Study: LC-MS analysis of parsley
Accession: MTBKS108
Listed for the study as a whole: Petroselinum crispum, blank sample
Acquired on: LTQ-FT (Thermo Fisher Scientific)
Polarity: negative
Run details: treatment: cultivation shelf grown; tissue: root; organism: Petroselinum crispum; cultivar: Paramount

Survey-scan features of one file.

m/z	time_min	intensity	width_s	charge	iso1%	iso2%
481.2291	44.27	4.0e4	16	1	29	-
435.1871	44.27	2.6e4	18	1	28	-
591.0120	44.27	2.3e4	36	-	-	-
549.2191	44.27	1.7e4	19	-	-	-
565.1926	44.30	3.2e4	16	1	32	-
723.1405	44.30	2.1e4	26	1	35	-
603.1567	44.33	5.1e4	20	1	29	-
687.2287	44.33	4.3e4	20	1	45	9
559.1668	44.33	3.2e4	24	-	-	-
475.1820	44.33	2.2e4	16	1	24	-
551.1771	44.33	1.8e4	12	1	27	-
546.1289	44.33	1.5e4	16	1	18	-
415.0882	44.33	1.4e4	24	-	-	-
593.2813	44.37	2.7e4	35	1	30	-
509.2240	44.40	4.4e4	31	1	23	-
817.2193	44.40	1.3e4	15	1	46	-
687.2137	44.44	4.9e4	15	1	29	-
549.2554	44.44	4.2e4	17	-	-	-
683.1822	44.44	1.4e4	15	1	42	-
599.1981	44.47	5.4e4	17	1	26	-
727.1984	44.51	5.3e4	18	1	38	11
661.1805	44.51	3.8e4	14	1	30	10
903.2931	44.51	1.4e4	14	1	42	-
549.2918	44.51	1.3e4	12	-	-	-
473.0394	44.51	1.3e4	19	-	-	-
785.1928	44.54	1.7e4	14	1	39	-
661.2708	44.58	4.8e4	18	1	34	8
514.1202	44.58	3.1e4	16	1	27	-
705.2243	44.58	2.4e4	14	1	39	-
580.1672	44.58	1.6e4	18	1	27	-
867.2935	44.58	1.5e4	14	1	51	-
613.2137	44.58	1.4e4	14	1	28	-
509.1301	44.61	2.6e4	16	1	27	-
585.1823	44.61	2.4e4	22	1	33	-
961.2256	44.61	2.0e4	14	1	44	24
487.1821	44.64	4.5e4	18	1	24	-
417.1766	44.64	2.4e4	23	-	-	-
563.1076	44.64	1.6e4	25	-	-	-
621.1822	44.68	2.7e4	20	1	32	-
441.1976	44.68	2.4e4	14	-	-	-
821.2871	44.68	1.7e4	22	1	45	-
1013.3313	44.71	2.0e4	14	1	54	18
641.2086	44.71	1.7e4	14	1	25	-
589.0868	44.75	2.8e4	26	1	22	-
617.2235	44.75	1.3e4	24	1	44	-
1059.3372	44.75	1.3e4	14	1	64	36
565.1564	44.78	5.8e4	14	1	27	-
593.2088	44.78	3.6e4	17	1	38	-
611.1618	44.78	3.0e4	16	1	29	-
431.0984	44.78	2.8e4	14	1	26	-
833.2877	44.78	1.9e4	15	1	35	-
181.0718	44.78	1.4e4	57	-	-	-
549.2555	44.81	4.7e4	15	1	26	-
779.2337	44.81	3.7e4	17	1	35	-
549.1828	44.81	1.3e4	20	-	-	-
993.3467	44.84	2.1e4	9	1	34	-
553.2293	44.84	1.5e4	13	-	-	-
551.2713	44.84	1.4e4	11	-	-	-
431.1561	44.87	5.3e4	16	1	22	-
443.1924	44.87	2.8e4	13	1	24	-
494.1517	44.87	2.5e4	15	1	27	-
649.1411	44.87	1.6e4	16	-	-	-
497.2241	44.87	1.4e4	9	-	-	-
471.1509	44.87	1.3e4	11	-	-	-
841.2809	44.90	5.8e4	13	1	33	-
707.2309	44.90	2.3e4	20	1	43	-
513.2556	44.90	1.8e4	13	1	25	-
477.1615	44.90	1.3e4	14	-	-	-
801.2620	44.93	2.6e4	34	-	-	-
573.1832	44.93	2.1e4	21	1	27	-
525.1830	44.93	1.9e4	18	-	-	-
614.1817	44.93	1.8e4	9	-	-	-
565.1777	44.93	1.5e4	16	-	-	-
479.1198	44.97	3.0e4	17	-	-	-
503.2138	44.97	2.1e4	10	-	-	-
706.1716	44.97	2.1e4	9	1	49	-
643.2609	44.97	1.8e4	15	-	-	-
552.7655	44.97	1.4e4	10	-	-	-
901.3004	44.99	4.7e4	12	1	38	-
141.0404	44.99	2.2e4	8	-	-	-
1115.3158	44.99	1.6e4	14	-	-	-
981.2658	45.02	2.8e4	15	1	37	-
615.1934	45.02	1.9e4	15	1	27	-
1411.3174	45.02	1.7e4	12	1	83	23
705.2229	45.02	1.6e4	17	-	-	-
804.1057	45.02	1.5e4	19	-	-	-
823.1949	45.04	2.5e4	19	1	49	-
1323.3731	45.04	1.9e4	14	1	72	-
552.7375	45.04	1.6e4	14	-	-	-
727.1701	45.04	1.5e4	17	-	-	-
881.2369	45.07	5.3e4	15	1	51	-
907.3158	45.07	4.3e4	12	1	60	-
706.1726	45.07	2.5e4	16	1	40	-
141.0404	45.07	2.2e4	9	-	-	-
1365.3848	45.07	1.8e4	16	1	65	-
705.2175	45.07	1.8e4	19	-	-	-
690.9184	45.07	1.7e4	14	-	-	-
661.1991	45.10	5.7e4	21	1	30	-
1099.3692	45.10	4.5e4	23	1	57	24
549.2196	45.10	3.6e4	17	1	37	-
485.2243	45.10	2.9e4	10	-	-	-
515.1774	45.10	2.2e4	14	-	-	-
573.2559	45.10	2.2e4	16	-	-	-
805.1136	45.10	2.0e4	19	-	-	-
614.1497	45.10	1.8e4	8	-	-	-
1281.3397	45.10	1.8e4	14	1	47	-
1015.3781	45.10	1.3e4	10	-	-	-
367.1036	45.13	5.1e4	25	-	-	-
939.2795	45.13	3.9e4	14	1	49	-
1123.3754	45.13	2.3e4	15	1	55	26
847.2701	45.13	1.4e4	12	-	-	-
1169.4179	45.16	2.4e4	11	1	63	-
933.3617	45.16	1.4e4	13	-	-	-
767.2043	45.16	1.3e4	13	-	-	-
453.1404	45.19	6.2e4	13	1	23	-
665.1363	45.19	3.9e4	13	1	28	-
463.2188	45.19	2.6e4	13	-	-	-
419.1925	45.19	2.4e4	19	-	-	-
875.3196	45.19	1.3e4	9	-	-	-
511.1130	45.19	1.3e4	18	-	-	-
565.1931	45.22	2.6e4	19	1	27	-
635.1622	45.22	1.6e4	11	-	-	-
617.2238	45.25	2.2e4	15	1	33	-
581.2459	45.25	1.3e4	9	-	-	-
687.2295	45.28	5.2e4	15	1	36	-
1033.2853	45.28	4.4e4	9	1	38	-
975.2434	45.28	3.0e4	21	1	64	-
489.1980	45.28	2.5e4	18	-	-	-
1269.3401	45.32	7.0e4	12	1	49	33
605.1880	45.32	6.6e4	16	1	40	-
995.3053	45.32	6.1e4	14	1	53	-
937.2986	45.32	3.5e4	10	1	28	-
1139.2903	45.32	3.4e4	10	1	55	-
941.2765	45.32	3.3e4	12	-	-	-
609.1668	45.32	1.8e4	17	-	-	-
981.3266	45.35	6.7e4	21	1	63	-
853.2494	45.35	5.8e4	10	2	76	-
839.2164	45.35	3.5e4	32	1	53	-
625.2140	45.35	2.9e4	10	-	-	-
563.1244	45.35	2.5e4	36	-	-	-
1148.8162	45.35	2.3e4	19	-	-	-
1199.8175	45.35	2.3e4	21	2	82	-
1251.3820	45.35	1.8e4	10	-	-	-
609.1187	45.35	1.5e4	38	-	-	-
610.1637	45.35	1.4e4	36	-	-	-
1198.3121	45.39	5.6e4	23	-	-	-
1411.8726	45.39	5.6e4	24	-	-	-
845.6895	45.39	3.4e4	26	-	-	-
845.0856	45.39	2.9e4	32	-	-	-
547.2404	45.39	2.7e4	12	-	-	-
1129.4219	45.39	2.2e4	30	-	-	-
841.1342	45.39	2.1e4	32	-	-	-
564.2803	45.39	1.4e4	30	-	-	-
964.8371	45.42	7.2e4	34	-	-	-
750.2111	45.42	6.8e4	30	-	-	-
1120.6274	45.42	6.1e4	32	-	-	-
967.4314	45.42	5.5e4	34	-	-	-
748.6500	45.42	5.5e4	30	-	-	-
560.3254	45.42	4.8e4	34	-	-	-
1127.6523	45.42	4.8e4	26	-	-	-
1122.3754	45.42	4.5e4	30	-	-	-
614.1787	45.42	4.2e4	28	-	-	-
847.0755	45.42	4.2e4	30	-	-	-
1125.8876	45.42	4.2e4	26	-	-	-
690.9518	45.42	4.2e4	7	-	-	-
480.4942	45.42	2.9e4	32	-	-	-
1409.2975	45.42	2.7e4	28	2	155	-
674.4886	45.42	2.7e4	34	-	-	-
1118.8847	45.42	2.0e4	28	-	-	-
502.5174	45.42	2.0e4	13	-	-	-
564.7233	45.42	2.0e4	28	-	-	-
563.1530	45.42	1.9e4	34	-	-	-
368.5106	45.42	1.8e4	13	-	-	-
520.9694	45.42	1.8e4	32	-	-	-
425.2016	45.42	1.5e4	22	-	-	-
909.3034	45.42	1.3e4	11	-	-	-
552.7449	45.46	3.2e4	17	-	-	-
789.6264	45.46	3.2e4	19	-	-	-
566.1484	45.46	2.6e4	34	-	-	-
562.5157	45.46	2.3e4	32	-	-	-
520.3414	45.46	2.1e4	28	-	-	-
502.4968	45.46	1.9e4	34	-	-	-
866.2376	45.46	1.7e4	15	-	-	-
449.9440	45.46	1.7e4	32	-	-	-
368.5010	45.46	1.6e4	25	-	-	-
451.0724	45.46	1.6e4	17	-	-	-
1158.7861	45.46	1.6e4	32	-	-	-
527.0759	45.46	1.5e4	23	-	-	-
1173.3439	45.46	1.4e4	17	1	69	-
563.3959	45.46	1.3e4	30	-	-	-
1054.3526	45.46	1.3e4	17	-	-	-
481.1368	45.49	4.2e4	34	-	-	-
483.7244	45.49	3.3e4	32	-	-	-
1256.3341	45.49	3.1e4	22	-	-	-
845.1885	45.49	3.0e4	26	-	-	-
482.1039	45.49	3.0e4	32	-	-	-
1127.2203	45.49	2.9e4	28	-	-	-
1105.4816	45.49	2.4e4	24	-	-	-
1191.8097	45.49	2.1e4	26	-	-	-
921.2456	45.49	1.9e4	24	-	-	-
516.2347	45.49	1.9e4	34	-	-	-
614.7446	45.53	7.3e4	32	-	-	-
562.9558	45.53	7.3e4	34	-	-	-
562.0763	45.53	6.2e4	34	-	-	-
516.9766	45.53	6.0e4	32	-	-	-
1198.8147	45.53	5.9e4	23	2	80	-
959.6895	45.53	5.2e4	34	-	-	-
1190.2848	45.53	4.9e4	26	1	70	-
563.8381	45.53	4.8e4	32	-	-	-
690.9415	45.53	4.3e4	25	-	-	-
667.1516	45.53	3.8e4	22	-	-	-
479.8534	45.53	3.4e4	30	-	-	-
615.7969	45.53	3.1e4	32	-	-	-
789.6421	45.53	2.9e4	22	-	-	-
450.5075	45.53	2.9e4	30	-	-	-
613.6960	45.53	2.7e4	34	-	-	-
1315.3414	45.53	2.5e4	19	3	201	-
345.4767	45.53	2.4e4	19	-	-	-
502.5094	45.53	2.3e4	13	-	-	-
847.7233	45.53	2.3e4	24	-	-	-
859.2291	45.53	2.0e4	11	-	-	-
516.7292	45.53	1.9e4	30	-	-	-
460.6325	45.53	1.9e4	17	-	-	-
480.8152	45.53	1.9e4	30	-	-	-
870.2225	45.53	1.8e4	28	-	-	-
448.2624	45.53	1.8e4	32	-	-	-
559.8894	45.53	1.6e4	28	-	-	-
1127.3363	45.53	1.6e4	28	-	-	-
1017.3426	45.53	1.5e4	13	-	-	-
1065.3838	45.53	1.4e4	23	-	-	-
690.9627	45.53	1.3e4	13	-	-	-
517.5963	45.53	1.3e4	30	-	-	-
562.6622	45.53	1.3e4	36	-	-	-
612.6509	45.57	6.7e4	34	-	-	-
916.2392	45.57	6.5e4	23	2	95	-
962.2564	45.57	6.2e4	36	-	-	-
561.1994	45.57	5.7e4	34	-	-	-
677.0273	45.57	5.2e4	32	-	-	-
673.2265	45.57	4.5e4	34	-	-	-
610.5714	45.57	4.0e4	34	-	-	-
552.7609	45.57	3.7e4	24	-	-	-
518.8405	45.57	3.5e4	34	-	-	-
614.1697	45.57	3.3e4	19	-	-	-
519.5899	45.57	2.8e4	30	2	66	-
671.9691	45.57	2.6e4	32	-	-	-
561.6375	45.57	2.3e4	34	-	-	-
745.5475	45.57	1.9e4	30	-	-	-
449.3821	45.57	1.7e4	32	-	-	-
611.6096	45.57	1.7e4	30	-	-	-
519.9652	45.57	1.6e4	40	-	-	-
1105.4598	45.57	1.5e4	13	-	-	-
617.2075	45.57	1.3e4	24	-	-	-
1127.2420	45.60	6.0e4	28	1	55	-
747.0954	45.60	5.8e4	30	-	-	-
1124.1287	45.60	5.1e4	32	-	-	-
614.1588	45.60	4.4e4	17	-	-	-
839.1723	45.60	3.6e4	32	-	-	-
483.0749	45.60	3.4e4	30	-	-	-
653.1356	45.60	3.3e4	25	-	-	-
1381.8444	45.60	3.3e4	13	-	-	-
1354.0195	45.60	3.1e4	36	-	-	-
759.1365	45.60	3.0e4	19	-	-	-
559.4541	45.60	3.0e4	30	-	-	-
1348.9415	45.60	2.9e4	32	-	-	-
560.7622	45.60	2.8e4	30	-	-	-
751.7788	45.60	2.7e4	30	-	-	-
520.7178	45.60	2.6e4	32	-	-	-
518.0934	45.60	2.6e4	32	-	-	-
368.5075	45.60	2.4e4	26	-	-	-
482.4272	45.60	2.3e4	42	-	-	-
840.1522	45.60	2.3e4	30	-	-	-
517.3483	45.60	2.2e4	30	-	-	-
1316.6804	45.60	2.2e4	19	-	-	-
480.1736	45.60	2.2e4	32	-	-	-
694.1889	45.60	2.1e4	19	-	-	-
750.9933	45.60	2.0e4	34	-	-	-
749.4295	45.60	2.0e4	32	-	-	-
690.9201	45.60	2.0e4	21	-	-	-
1128.2226	45.60	1.8e4	26	-	-	-
325.1525	45.60	1.7e4	15	-	-	-
917.7444	45.60	1.7e4	11	-	-	-
450.7895	45.60	1.6e4	28	-	-	-
949.2261	45.64	5.3e4	19	1	42	-
563.1291	45.64	4.2e4	24	1	25	-
846.0798	45.64	4.0e4	32	-	-	-
1192.3137	45.64	2.9e4	26	-	-	-
966.1323	45.64	2.8e4	36	-	-	-
547.0955	45.64	2.2e4	15	-	-	-
1159.2865	45.64	1.6e4	24	-	-	-
979.3113	45.67	6.1e4	20	1	54	-
1129.7971	45.67	5.8e4	28	-	-	-
675.7555	45.67	5.0e4	30	-	-	-
518.4666	45.67	3.5e4	34	-	-	-
1343.9037	45.67	3.0e4	30	-	-	-
1257.3384	45.67	2.4e4	13	-	-	-
1108.8996	45.67	2.0e4	36	-	-	-
481.7812	45.67	1.8e4	30	-	-	-
679.1516	45.67	1.7e4	15	-	-	-
448.5418	45.67	1.7e4	32	-	-	-
844.0944	45.67	1.5e4	32	-	-	-
1059.2836	45.71	5.9e4	15	2	85	-
612.1539	45.71	5.1e4	38	-	-	-
1145.2816	45.71	2.6e4	9	2	88	-
1185.2936	45.71	2.2e4	9	2	74	-
1154.2485	45.71	2.1e4	7	2	73	-
863.7041	45.71	1.8e4	13	-	-	-
1341.3598	45.71	1.7e4	15	2	137	-
909.7355	45.71	1.5e4	15	2	119	-
846.1917	45.71	1.5e4	28	-	-	-
612.6001	45.71	1.4e4	11	-	-	-
845.1774	45.71	1.4e4	28	-	-	-
1127.7224	45.71	1.4e4	28	-	-	-
1135.3243	45.75	4.2e4	17	2	115	-
853.2494	45.75	4.1e4	13	2	109	-
1189.3634	45.75	1.5e4	13	-	-	-
992.2443	45.75	1.3e4	19	-	-	-
1007.3419	45.78	4.3e4	11	1	36	-
609.1585	45.78	3.9e4	40	-	-	-
1144.3623	45.78	2.6e4	13	1	39	-
552.7716	45.78	1.7e4	32	-	-	-
610.1301	45.78	1.5e4	38	-	-	-
121.8313	45.78	1.4e4	21	-	-	-
855.2577	45.82	4.0e4	15	1	47	-
1053.3488	45.82	3.6e4	17	-	-	-
489.1979	45.82	3.3e4	15	1	33	-
427.1246	45.82	3.0e4	19	-	-	-
690.9673	45.82	2.3e4	13	-	-	-
983.3440	45.82	2.0e4	15	-	-	-
789.6732	45.82	1.7e4	11	-	-	-
429.1404	45.85	7.1e4	17	1	28	-
1175.3467	45.85	2.7e4	10	1	53	-
708.0635	45.85	1.5e4	21	1	72	-
368.5165	45.85	1.3e4	15	-	-	-
885.2675	45.89	1.8e4	14	-	-	-
677.1332	45.89	1.3e4	19	-	-	-
781.2201	45.89	1.3e4	12	-	-	-
607.2972	45.92	6.1e4	12	1	29	-
565.1929	45.92	2.0e4	18	1	25	-
781.1841	45.92	1.9e4	16	1	33	-
829.2569	45.95	1.6e4	16	-	-	-
791.2779	45.95	1.6e4	12	-	-	-
655.2455	45.95	1.5e4	14	-	-	-
633.1676	45.95	1.3e4	16	-	-	-
459.1510	45.99	4.3e4	16	1	25	-
457.1353	45.99	2.9e4	18	1	30	-
717.2402	45.99	1.3e4	14	-	-	-
463.2550	46.02	1.6e4	12	-	-	-
1142.2972	46.02	1.5e4	10	2	116	-
860.2205	46.05	3.6e4	14	2	73	-
691.2622	46.05	2.1e4	14	-	-	-
585.1979	46.05	1.4e4	41	-	-	-
1069.3587	46.09	2.1e4	12	1	60	37
1157.8044	46.09	1.3e4	12	-	-	-
445.2082	46.09	1.3e4	18	-	-	-
577.1780	46.12	2.2e4	14	-	-	-
1223.2886	46.12	2.1e4	12	1	67	37
639.1370	46.12	1.8e4	18	1	61	-
1172.8099	46.12	1.7e4	10	-	-	-
629.1277	46.16	4.0e4	16	-	-	-
1297.4427	46.16	2.2e4	10	1	56	27
1281.3901	46.16	1.8e4	12	1	68	-
1250.3109	46.16	1.3e4	10	1	57	-
722.1936	46.19	4.3e4	16	1	32	10
727.1725	46.19	3.0e4	16	1	31	-
565.1565	46.19	1.8e4	18	1	29	-
601.1777	46.23	5.2e4	18	-	-	-
619.1667	46.23	2.6e4	20	1	29	-
695.2191	46.23	2.3e4	14	-	-	-
547.2402	46.23	1.9e4	14	1	25	-
877.2415	46.23	1.6e4	10	1	45	-
1083.3584	46.23	1.4e4	12	1	70	-
507.2084	46.26	2.9e4	28	1	29	-
509.2242	46.26	2.2e4	14	-	-	-
727.2238	46.29	3.6e4	18	1	40	-
497.2241	46.29	2.3e4	12	1	31	-
571.1672	46.29	1.4e4	22	-	-	-
853.2319	46.33	2.2e4	21	1	41	-
605.1879	46.33	1.9e4	14	1	27	-
1053.3482	46.33	1.6e4	13	1	52	-
1077.3672	46.33	1.6e4	14	1	70	-
875.2620	46.33	1.3e4	12	1	58	-
387.0722	46.36	2.6e4	36	-	-	-
485.1666	46.36	1.7e4	15	-	-	-
665.1363	46.39	5.4e4	13	1	28	-
571.2190	46.39	1.5e4	25	-	-	-
889.1874	46.39	1.3e4	17	1	40	-
811.1941	46.42	4.2e4	13	1	37	-
657.2188	46.42	3.6e4	20	1	41	-
961.2635	46.42	1.6e4	13	-	-	-
325.0388	46.45	3.2e4	29	1	20	-
505.2293	46.48	2.5e4	11	-	-	-
977.3218	46.48	2.5e4	13	1	59	-
773.1940	46.48	1.4e4	18	-	-	-
1251.3821	46.51	5.6e4	20	1	71	31
750.2255	46.51	3.9e4	20	-	-	-
883.2421	46.51	3.5e4	14	1	46	-
963.3159	46.51	2.9e4	14	1	56	-
721.1978	46.51	1.7e4	14	-	-	-
607.2977	46.51	1.6e4	18	1	33	-
733.2345	46.54	3.6e4	14	1	35	-
